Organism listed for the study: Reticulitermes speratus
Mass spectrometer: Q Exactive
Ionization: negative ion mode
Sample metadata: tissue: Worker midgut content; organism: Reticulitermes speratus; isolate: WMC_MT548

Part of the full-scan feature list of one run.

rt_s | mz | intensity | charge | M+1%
3526 | 382.058 | 3.0e4 | - | -
3526 | 438.928 | 2.3e4 | - | -
3526 | 308.857 | 1.8e4 | - | -
3528 | 507.796 | 2.2e4 | - | -
3528 | 261.851 | 2.2e4 | - | -
3528 | 545.992 | 1.7e4 | - | -
3529 | 340.854 | 3.6e4 | - | -
3529 | 544.805 | 2.8e4 | - | -
3529 | 314.969 | 2.6e4 | - | -
3529 | 476.082 | 2.1e4 | - | -
3529 | 515.769 | 1.8e4 | - | -
3529 | 263.866 | 1.6e4 | - | -
3529 | 323.000 | 1.6e4 | - | -
3529 | 471.835 | 1.6e4 | - | -
3532 | 699.670 | 2.3e4 | - | -
3532 | 509.795 | 2.1e4 | - | -
3532 | 539.785 | 2.0e4 | - | -
3532 | 278.987 | 1.6e4 | - | -
3532 | 458.072 | 1.4e4 | - | -
3532 | 320.864 | 1.3e4 | - | -
3532 | 273.893 | 1.3e4 | - | -
3534 | 465.785 | 4.2e4 | - | -
3534 | 504.801 | 2.4e4 | - | -
3534 | 340.859 | 1.9e4 | - | -
3534 | 748.779 | 1.6e4 | - | -
3536 | 532.287 | 4.5e4 | - | -
3536 | 430.894 | 2.9e4 | - | -
3536 | 401.043 | 2.3e4 | - | -
3536 | 541.784 | 2.3e4 | - | -
3536 | 239.128 | 2.0e4 | - | -
3536 | 452.788 | 1.8e4 | - | -
3536 | 610.264 | 1.8e4 | - | -
3536 | 349.902 | 1.7e4 | - | -
3536 | 520.774 | 1.7e4 | - | -
3536 | 377.843 | 1.5e4 | - | -
3536 | 391.913 | 1.3e4 | - | -
3539 | 637.703 | 3.6e4 | - | -
3539 | 399.853 | 3.0e4 | - | -
3539 | 662.711 | 2.7e4 | - | -
3539 | 344.945 | 1.8e4 | - | -
3539 | 411.916 | 1.6e4 | - | -
3539 | 378.980 | 1.5e4 | - | -
3539 | 334.955 | 1.5e4 | - | -
3541 | 498.178 | 2.7e4 | - | -
3541 | 311.973 | 2.1e4 | - | -
3541 | 248.921 | 1.9e4 | - | -
3541 | 517.772 | 1.8e4 | - | -
3541 | 231.005 | 1.5e4 | - | -
3541 | 490.753 | 1.4e4 | - | -
3543 | 468.014 | 2.3e4 | - | -
3543 | 395.927 | 2.0e4 | - | -
3543 | 413.790 | 1.6e4 | - | -
3545 | 383.880 | 3.8e4 | - | -
3545 | 319.887 | 2.6e4 | - | -
3545 | 326.846 | 2.0e4 | - | -
3547 | 356.830 | 1.9e4 | - | -
3547 | 420.985 | 1.9e4 | - | -
3547 | 654.718 | 1.8e4 | - | -
3547 | 333.939 | 1.8e4 | - | -
3547 | 537.747 | 1.7e4 | - | -
3547 | 378.778 | 1.3e4 | - | -
3549 | 241.946 | 4.4e4 | - | -
3549 | 432.819 | 4.2e4 | - | -
3549 | 450.866 | 2.9e4 | - | -
3549 | 588.853 | 2.5e4 | - | -
3549 | 441.785 | 2.4e4 | - | -
3549 | 657.716 | 2.3e4 | - | -
3549 | 646.714 | 2.1e4 | - | -
3549 | 434.891 | 1.8e4 | - | -
3549 | 525.842 | 1.8e4 | - | -
3549 | 299.149 | 1.8e4 | - | -
3549 | 404.921 | 1.5e4 | - | -
3549 | 466.864 | 1.4e4 | - | -
3551 | 382.000 | 1.7e4 | - | -
3551 | 297.868 | 1.7e4 | - | -
3551 | 316.894 | 1.6e4 | - | -
3551 | 351.867 | 1.5e4 | - | -
3551 | 466.792 | 1.5e4 | - | -
3553 | 236.929 | 4.2e4 | - | -
3553 | 296.997 | 2.3e4 | - | -
3553 | 427.879 | 1.8e4 | - | -
3553 | 616.712 | 1.8e4 | - | -
3553 | 544.783 | 1.6e4 | - | -
3553 | 244.985 | 1.3e4 | - | -
3556 | 437.989 | 3.7e4 | - | -
3556 | 296.001 | 3.2e4 | - | -
3556 | 279.954 | 2.7e4 | - | -
3556 | 278.987 | 1.3e4 | - | -
3558 | 495.050 | 2.0e4 | - | -
3558 | 469.925 | 1.7e4 | - | -
3558 | 307.005 | 1.7e4 | - | -
3558 | 299.866 | 1.6e4 | - | -
3558 | 554.743 | 1.4e4 | - | -
3558 | 777.635 | 1.3e4 | - | -
3560 | 317.965 | 2.8e4 | - | -
3560 | 391.031 | 2.5e4 | - | -
3560 | 496.046 | 2.4e4 | - | -
3560 | 332.883 | 2.1e4 | - | -
3560 | 380.957 | 2.0e4 | - | -
3560 | 376.022 | 1.9e4 | - | -
3560 | 309.894 | 1.9e4 | - | -
3560 | 520.775 | 1.7e4 | - | -
3560 | 376.963 | 1.5e4 | - | -
3560 | 502.083 | 1.5e4 | - | -
3560 | 453.004 | 1.3e4 | - | -
3562 | 566.770 | 2.2e4 | - | -
3562 | 271.007 | 2.2e4 | - | -
3562 | 543.799 | 2.0e4 | - | -
3562 | 545.991 | 1.7e4 | - | -
3562 | 237.930 | 1.5e4 | - | -
3564 | 342.824 | 3.4e4 | - | -
3564 | 309.941 | 1.9e4 | - | -
3564 | 610.264 | 1.7e4 | - | -
3564 | 728.696 | 1.7e4 | - | -
3564 | 233.946 | 1.3e4 | - | -
3567 | 298.940 | 3.2e4 | - | -
3567 | 551.745 | 3.0e4 | - | -
3567 | 362.911 | 2.9e4 | - | -
3567 | 511.839 | 2.3e4 | - | -
3567 | 554.839 | 1.3e4 | - | -
